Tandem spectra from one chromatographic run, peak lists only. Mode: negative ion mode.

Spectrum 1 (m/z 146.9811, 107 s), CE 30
89.023,100
61.987,51
129.017,35
85.028,14
103.038,9
101.022,8
57.033,3
146.981,3
90.026,2
138.990,1
111.047,1
57.896,1

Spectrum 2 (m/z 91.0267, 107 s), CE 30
91.027,100
62.995,1
65.012,1
73.016,1
89.011,1
72.991,1

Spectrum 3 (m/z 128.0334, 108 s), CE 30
128.033,100
85.028,4
82.028,3
101.023,1
84.044,1

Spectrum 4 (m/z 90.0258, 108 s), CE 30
90.026,100
72.015,3
88.010,2
60.991,1
80.037,1
74.016,1

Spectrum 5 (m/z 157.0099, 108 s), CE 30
89.023,100
90.026,3
96.968,3
88.986,1

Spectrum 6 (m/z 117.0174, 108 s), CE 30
73.028,100
99.924,29
117.017,24
74.023,17
72.007,10
99.007,8
59.012,3
74.031,3
100.924,3
71.048,3

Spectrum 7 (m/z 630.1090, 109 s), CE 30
323.027,100
78.957,36
96.968,23
211.000,9
324.030,5
280.022,4
111.018,3
150.978,3
138.978,2
404.001,1
192.989,1
198.916,1
306.073,1

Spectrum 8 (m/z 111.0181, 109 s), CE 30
111.018,100
69.394,2

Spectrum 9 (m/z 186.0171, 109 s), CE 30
128.033,100
125.095,73
150.040,68
125.070,53
127.049,52
145.060,51
58.028,21
115.019,19
169.060,18
78.957,16
99.924,14
96.968,13
133.013,8
143.081,5
101.070,5
114.022,5
173.960,4
129.037,4
145.096,2
59.012,2
97.064,2
142.962,2

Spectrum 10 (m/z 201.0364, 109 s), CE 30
89.023,100
110.968,7
201.037,5
164.834,4
88.986,3
90.026,2
139.111,1

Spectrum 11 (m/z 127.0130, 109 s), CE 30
127.013,100
82.028,50
84.044,23
95.952,6

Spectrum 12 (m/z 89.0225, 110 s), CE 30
89.023,100
71.012,3
60.991,2
87.007,1

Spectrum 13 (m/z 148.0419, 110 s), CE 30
89.023,100
106.027,38
148.041,20
121.028,11
90.026,6
100.039,5
55.931,4
64.968,4

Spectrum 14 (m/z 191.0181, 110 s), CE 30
111.007,100
87.007,39
85.028,24
191.018,19
102.947,18
129.017,7
146.937,5
57.033,4
112.010,4
90.932,3
173.007,2
78.957,2
61.987,2
162.892,2
145.861,1
146.958,1
87.923,1
130.997,1
121.914,1
176.009,1
88.010,1

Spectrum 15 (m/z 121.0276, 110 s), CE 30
121.028,100
94.028,22
61.987,5
108.020,1
66.033,1
93.033,1

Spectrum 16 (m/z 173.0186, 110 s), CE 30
61.987,100
111.080,81
100.002,50
111.018,46
129.029,43
101.034,43
88.039,37
85.039,32
89.023,31
59.012,20
173.019,15
128.876,13
130.049,13
86.023,8
114.018,8
131.081,7
155.008,7
129.090,6
115.001,6
127.111,6
58.028,5
112.083,5

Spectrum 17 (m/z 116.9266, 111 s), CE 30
116.927,100
73.028,53
99.924,12
74.023,7
99.007,5
72.007,5
59.012,2
100.924,2
71.048,2
74.031,2

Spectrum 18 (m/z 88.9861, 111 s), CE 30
60.991,100
71.012,88
88.986,62
87.007,60

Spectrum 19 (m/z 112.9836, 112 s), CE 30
68.994,100
112.984,6

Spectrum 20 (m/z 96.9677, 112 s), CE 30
78.957,100
96.968,19
79.956,1

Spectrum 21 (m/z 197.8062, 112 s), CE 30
197.806,100
162.837,82
160.840,31
124.999,6
78.957,3
103.918,3
141.911,1
163.838,1
122.892,1
152.994,1
171.005,1

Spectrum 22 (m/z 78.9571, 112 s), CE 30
78.957,100
63.961,2

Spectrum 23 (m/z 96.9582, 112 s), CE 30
78.957,100
96.958,45
79.955,1

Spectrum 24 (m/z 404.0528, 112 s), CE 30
96.958,100
306.075,13
128.033,8
78.957,6
143.044,6
346.056,3
272.088,3
160.006,2
328.058,2
367.923,1
146.044,1
210.088,1
254.077,1

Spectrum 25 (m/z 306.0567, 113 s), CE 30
143.044,100
128.033,65
272.088,35
160.006,28
254.077,24
210.087,23
179.044,20
74.023,16
99.054,14
177.032,12
146.044,10
167.044,8
86.023,8
153.065,8
288.065,7
197.055,5
166.097,5
145.060,5
144.048,4
242.076,4
185.055,4
58.028,4

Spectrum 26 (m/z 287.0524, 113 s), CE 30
78.957,100
287.052,41
160.006,19
158.845,5
254.077,4
270.108,4
74.023,4
195.076,3
128.033,3
167.081,3
226.118,2
159.076,2
127.049,2
179.044,2
210.087,2
187.071,2
169.060,2
96.968,2

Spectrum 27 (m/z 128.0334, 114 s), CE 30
128.033,100
82.028,2
85.027,2

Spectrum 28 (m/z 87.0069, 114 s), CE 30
87.007,100
59.012,4
70.373,3
61.010,2
70.376,2
76.804,2

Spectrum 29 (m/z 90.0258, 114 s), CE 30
90.026,100
60.991,3
88.010,2
72.015,1
59.012,1
67.970,1

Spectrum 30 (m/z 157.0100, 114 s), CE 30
89.023,100
96.968,3
90.026,3
113.059,3
88.986,2
125.871,2
114.090,2
114.054,2
95.048,1

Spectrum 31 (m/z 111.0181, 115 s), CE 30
111.018,100
69.259,3
96.834,1

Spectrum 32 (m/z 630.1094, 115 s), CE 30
323.027,100
78.957,34
96.968,25
211.000,10
324.030,5
280.022,4
111.018,3
138.978,3
150.978,3
306.076,2
192.989,1

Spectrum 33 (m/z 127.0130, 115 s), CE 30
127.013,100
82.028,65
84.044,50
70.967,11

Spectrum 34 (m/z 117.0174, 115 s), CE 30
73.028,100
117.017,24
99.924,22
74.023,12
99.007,9
72.007,8
59.012,4
74.031,3
71.048,3
100.924,2

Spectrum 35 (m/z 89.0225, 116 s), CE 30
89.023,100
60.991,6
71.012,2
87.007,2
59.012,1

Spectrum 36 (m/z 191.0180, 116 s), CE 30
111.007,100
87.007,35
102.947,31
85.028,21
191.018,19
146.937,10
129.017,6
112.010,4
57.033,3
146.957,3
162.892,2
173.007,2
87.923,2
58.957,2
61.986,2
176.010,1
90.932,1

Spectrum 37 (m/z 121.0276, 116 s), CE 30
121.028,100
94.028,21
61.987,4
66.033,1
108.020,1

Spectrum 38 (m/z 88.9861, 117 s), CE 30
60.991,100
88.986,60
71.012,56
87.007,44
70.065,17

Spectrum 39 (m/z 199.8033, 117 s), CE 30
199.803,100
162.837,57
164.834,52
89.023,28
110.968,13
88.986,9
103.918,5
139.111,3
156.101,2
128.033,2
143.908,1
78.957,1
156.064,1
124.890,1
59.012,1
125.897,1
157.085,1
183.101,1

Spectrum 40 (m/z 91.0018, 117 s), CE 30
65.013,100
66.964,47

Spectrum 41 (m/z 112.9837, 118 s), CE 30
68.994,100
112.984,5
69.033,3
85.027,3

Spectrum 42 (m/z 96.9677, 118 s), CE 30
78.957,100
96.968,20
79.955,1

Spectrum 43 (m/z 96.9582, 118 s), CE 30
78.957,100
96.958,49
79.956,1

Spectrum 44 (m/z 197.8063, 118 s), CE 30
197.806,100
162.837,91
160.840,34
103.918,8
124.999,5
78.957,4
141.911,4
122.892,3
123.900,1
169.906,1
141.065,1

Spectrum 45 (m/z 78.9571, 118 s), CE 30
78.957,100
63.961,1

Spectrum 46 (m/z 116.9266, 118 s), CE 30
116.927,100
73.028,56
99.924,12
74.023,7
99.007,7
72.007,4
59.012,3
74.031,2
71.048,2
100.924,1
75.007,1

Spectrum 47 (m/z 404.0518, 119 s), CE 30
96.958,100
306.075,13
128.034,6
143.044,5
272.088,3
346.054,3
78.957,3
254.077,2
146.044,2
210.087,2
358.989,1
179.045,1
160.006,1

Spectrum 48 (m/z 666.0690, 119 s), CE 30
358.987,100
314.997,23
359.993,22
230.952,11
232.943,7
237.019,7
328.057,6
214.933,6
228.949,5
271.006,5
329.060,4
187.970,4
215.941,3
256.967,3
281.009,3
170.943,2
103.918,2
262.942,2
315.999,2
360.045,2
185.953,2
229.954,2

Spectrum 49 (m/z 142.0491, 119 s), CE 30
142.049,100
99.043,12
75.007,6
71.027,6
54.917,4

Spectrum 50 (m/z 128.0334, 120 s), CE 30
128.033,100
85.027,2
82.028,1
84.044,1
101.023,1

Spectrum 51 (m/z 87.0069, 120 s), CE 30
87.007,100
59.012,7
70.013,2
61.930,2
64.908,1

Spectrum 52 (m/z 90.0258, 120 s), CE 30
90.026,100
72.015,3
88.010,3
60.991,2
62.996,1
61.995,1
70.017,1
70.013,1

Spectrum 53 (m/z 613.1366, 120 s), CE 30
322.043,100
306.075,70
78.957,43
143.044,26
96.968,22
128.033,19
272.088,18
254.077,11
160.006,8
210.087,8
179.044,8
323.046,8
307.078,6
288.065,5
177.032,4
74.023,3
138.979,3
210.999,3
308.071,3
99.054,3
146.044,2
279.037,2

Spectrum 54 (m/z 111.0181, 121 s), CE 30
111.018,100
96.837,5
68.012,1

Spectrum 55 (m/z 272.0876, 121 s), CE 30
143.044,100
128.033,53
210.087,17
99.055,16
272.088,15
74.023,13
179.044,12
254.077,9
86.023,9
146.044,6
58.028,5
144.048,4
166.097,4
167.044,4
87.054,4
181.060,3
185.055,2
145.060,2
129.037,2
101.070,2
184.107,2
153.065,2

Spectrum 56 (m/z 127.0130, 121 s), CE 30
82.028,100
127.013,69
84.044,27
82.885,12

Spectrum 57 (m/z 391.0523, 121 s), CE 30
328.057,100
96.968,12
238.079,11
294.070,11
306.074,10
329.060,9
250.080,8
181.058,8
78.957,8
143.045,7
302.003,6
323.027,6
128.033,6
354.992,5
207.038,5
167.042,5
160.005,4
345.019,3
153.066,3
179.044,3
84.949,2
82.952,2

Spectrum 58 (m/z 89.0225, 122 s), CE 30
89.023,100
60.991,8
71.012,4
87.007,2

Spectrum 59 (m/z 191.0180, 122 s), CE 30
111.007,100
87.007,35
102.947,26
85.028,23
191.018,19
146.937,8
129.017,7
112.010,4
57.033,4
173.007,3
87.923,1
61.986,1
162.892,1
88.010,1
146.897,1

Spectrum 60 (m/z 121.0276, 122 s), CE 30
121.028,100
94.028,20
68.084,3
61.987,2
108.020,1
66.033,1
93.032,1

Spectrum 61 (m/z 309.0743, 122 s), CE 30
143.044,100
309.076,82
144.048,78
128.033,59
129.037,48
273.091,47
255.080,38
211.000,34
180.048,29
211.090,27
162.001,27
74.023,22
145.049,21
163.004,18
78.957,17
99.055,16
130.038,13
275.095,12
96.968,12
243.080,11
87.007,11
291.065,11

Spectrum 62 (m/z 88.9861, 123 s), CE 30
60.991,100
88.986,73
71.012,38
87.007,31

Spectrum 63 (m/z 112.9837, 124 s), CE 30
68.994,100
112.984,7
69.033,6
85.028,5
69.997,1

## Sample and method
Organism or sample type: Homo sapiens
Sample: treatment: nicotinamide 10 mM for 6 h, then pyruvate deprivation; material: colorectal cancer cells; strain: RKO; time: 72 h pyruvate deprivation; method: negative mode, HSS T3 reversed phase; genotype: wild type (negative control shRNA)
Dataset: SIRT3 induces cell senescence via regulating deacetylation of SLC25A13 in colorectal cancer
